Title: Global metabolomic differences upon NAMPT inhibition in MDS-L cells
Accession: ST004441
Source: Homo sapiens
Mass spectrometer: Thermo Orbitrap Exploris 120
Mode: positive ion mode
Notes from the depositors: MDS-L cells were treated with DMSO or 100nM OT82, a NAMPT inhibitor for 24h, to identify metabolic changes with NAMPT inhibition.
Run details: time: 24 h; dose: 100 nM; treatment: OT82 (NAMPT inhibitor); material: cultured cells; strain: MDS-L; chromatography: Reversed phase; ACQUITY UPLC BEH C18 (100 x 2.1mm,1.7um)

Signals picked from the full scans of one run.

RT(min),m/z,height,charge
4.53,185.989,2.9e4,-
4.53,109.101,2.8e4,-
4.53,145.930,2.7e4,-
4.53,112.520,7.5e4,-
4.53,174.076,3.1e4,-
4.54,259.402,2.8e4,-
4.54,172.018,2.5e4,-
4.55,233.470,2.7e4,-
4.55,98.016,6.9e4,-
4.55,100.932,2.9e4,-
4.55,371.950,2.6e4,-
4.55,120.027,2.6e4,-
4.56,255.376,3.4e4,-
4.56,417.212,2.8e4,-
4.56,79.997,3.9e4,-
4.56,74.531,2.9e4,-
4.57,68.993,3.7e5,-
4.57,101.012,8.3e4,-
4.57,224.465,3.5e4,-
4.57,167.070,3.0e4,-
4.57,142.086,3.0e4,-
4.57,101.060,3.8e4,-
4.58,181.996,5.6e4,-
4.58,112.021,3.0e4,-
4.58,119.029,7.1e4,-
4.58,113.029,5.4e4,-
4.58,101.079,2.7e4,-
4.58,301.976,2.7e4,-
4.59,70.013,3.1e5,-
4.59,161.970,8.3e4,-
4.59,87.506,3.4e4,-
4.59,78.500,2.6e4,-
4.60,91.025,3.5e4,-
4.60,160.966,3.0e4,-
4.60,97.534,2.8e4,-
4.60,120.027,2.7e4,-
4.60,109.524,2.6e4,-
4.60,141.091,2.5e4,-
4.61,143.959,7.2e4,-
4.62,68.993,2.8e5,-
4.62,89.009,1.0e5,-
4.62,200.991,3.0e4,-
4.63,101.012,7.5e4,-
4.63,126.987,3.1e4,-
4.63,130.159,2.8e5,-
4.63,113.030,4.2e4,-
4.64,231.916,3.2e4,-
4.64,90.092,2.6e4,-
4.65,98.016,4.8e4,-
4.65,160.060,2.6e4,-
4.66,130.159,2.7e5,-
4.67,69.994,3.4e4,-
4.67,224.063,2.8e4,-
4.67,119.029,5.4e4,-
4.67,172.993,2.9e4,-
4.68,120.027,3.1e4,-
4.68,87.505,2.9e4,-
4.68,162.076,2.6e4,-
4.69,119.029,6.1e4,-
4.70,299.079,2.8e4,-
4.71,96.553,2.8e4,-
4.72,119.014,3.0e4,-
4.72,238.431,2.9e4,-
4.73,114.027,2.6e4,-
4.73,101.012,6.8e4,-
4.74,231.916,2.6e4,-
4.74,112.520,5.6e4,-
4.74,172.996,4.2e4,-
4.74,95.086,3.0e4,-
4.74,87.506,3.7e4,-
4.74,321.987,3.2e4,-
4.75,92.504,2.7e4,-
4.75,151.075,2.5e4,-
4.75,200.991,2.5e4,-
4.77,98.016,5.0e4,-
4.77,101.060,4.9e4,-
4.77,350.933,2.6e4,-
4.78,183.102,2.5e4,-
4.78,101.012,5.2e4,-
4.78,88.503,2.9e4,-
4.78,97.969,2.8e4,-
4.79,172.996,3.2e4,-
4.79,119.029,5.8e4,-
4.79,87.506,2.9e4,-
4.80,98.016,4.0e4,-
4.80,155.993,3.7e4,-
4.81,98.016,3.1e4,-
4.81,160.971,3.1e4,-
4.82,351.437,2.8e4,-
4.83,101.012,6.6e4,-
4.83,231.916,2.9e4,-
4.83,88.039,2.8e4,-
4.88,142.086,2.8e4,-
4.88,221.154,2.5e4,-
4.89,114.017,3.1e4,-
4.90,283.370,2.7e4,-
4.92,87.506,2.7e4,-
4.93,172.996,2.6e4,-
4.94,101.012,5.1e4,-
